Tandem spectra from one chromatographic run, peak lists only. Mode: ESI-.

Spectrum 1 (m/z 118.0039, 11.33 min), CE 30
- 66.0086 (1000)
- 118.0039 (163)

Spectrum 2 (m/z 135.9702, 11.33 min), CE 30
- 65.0133 (195)
- 65.9972 (38)
- 66.0085 (165)
- 79.9562 (31)
- 80.9640 (204)
- 87.9992 (96)
- 93.0198 (141)
- 99.9248 (26)
- 100.9251 (32)
- 105.9596 (27)
- 109.0036 (30)
- 109.9985 (26)
- 119.8487 (19)
- 123.0810 (17)
- 135.9703 (1000)

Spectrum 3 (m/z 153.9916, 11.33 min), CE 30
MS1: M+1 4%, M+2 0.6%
- 68.9946 (23)
- 70.0372 (22)
- 85.0033 (207)
- 87.9994 (1000)
- 90.9886 (22)
- 96.9589 (45)
- 103.9940 (25)
- 127.0253 (297)
- 133.9402 (20)
- 153.9918 (646)

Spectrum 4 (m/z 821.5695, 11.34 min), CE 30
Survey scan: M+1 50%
- 61.9872 (1000)
- 164.9646 (33)
- 255.2353 (26)
- 273.8832 (24)
- 281.2518 (30)
- 335.8552 (22)
- 379.1050 (29)
- 380.4547 (26)
- 395.1233 (21)
- 431.9656 (35)
- 449.4044 (27)
- 464.8360 (25)
- 659.8535 (42)
- 693.2281 (23)
- 772.5324 (27)
- 788.2440 (36)

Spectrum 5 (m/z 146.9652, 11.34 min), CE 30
- 61.9872 (1000)

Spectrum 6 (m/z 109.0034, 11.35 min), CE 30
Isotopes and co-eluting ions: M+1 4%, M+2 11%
- 66.0085 (281)
- 81.9923 (333)
- 99.9248 (425)
- 109.0037 (1000)

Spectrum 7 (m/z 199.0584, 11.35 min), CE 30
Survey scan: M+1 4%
- 61.9872 (1000)
- 118.0037 (36)
- 164.9609 (21)

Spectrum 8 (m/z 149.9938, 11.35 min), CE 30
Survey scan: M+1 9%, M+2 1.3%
- 65.0133 (977)
- 65.9972 (880)
- 85.0836 (393)
- 106.0039 (989)
- 107.0356 (406)
- 108.0194 (1000)
- 109.0029 (431)
- 121.9809 (909)
- 130.9918 (460)

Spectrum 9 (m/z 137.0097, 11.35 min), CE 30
- 65.0131 (243)
- 65.9972 (817)
- 66.0084 (807)
- 70.9923 (157)
- 77.9642 (762)
- 79.9562 (217)
- 95.9753 (343)
- 99.9249 (461)
- 109.0032 (756)
- 109.9986 (1000)
- 128.1694 (171)
- 137.0098 (867)

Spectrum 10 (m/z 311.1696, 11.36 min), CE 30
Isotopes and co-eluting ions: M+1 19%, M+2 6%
- 54.0185 (44)
- 164.9527 (71)
- 183.0133 (161)
- 201.9537 (54)
- 225.8384 (50)
- 311.1705 (1000)

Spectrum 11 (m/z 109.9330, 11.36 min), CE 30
- 63.0452 (152)
- 65.9973 (304)
- 66.0086 (348)
- 80.9640 (209)
- 88.8701 (160)
- 99.9248 (1000)

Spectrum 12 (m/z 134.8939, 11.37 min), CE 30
- 65.0132 (9)
- 80.9642 (8)
- 83.0234 (6)
- 90.0087 (7)
- 99.9249 (36)
- 134.8940 (1000)

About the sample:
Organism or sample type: Homo sapiens
Acquired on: Thermo Q Exactive Orbitrap
This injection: strain: T24 bladder cancer cell line; material: cultured cells; treatment: normoxia (control); method: negative mode, reversed phase; time: 24 h; sample source: T24 cells
Data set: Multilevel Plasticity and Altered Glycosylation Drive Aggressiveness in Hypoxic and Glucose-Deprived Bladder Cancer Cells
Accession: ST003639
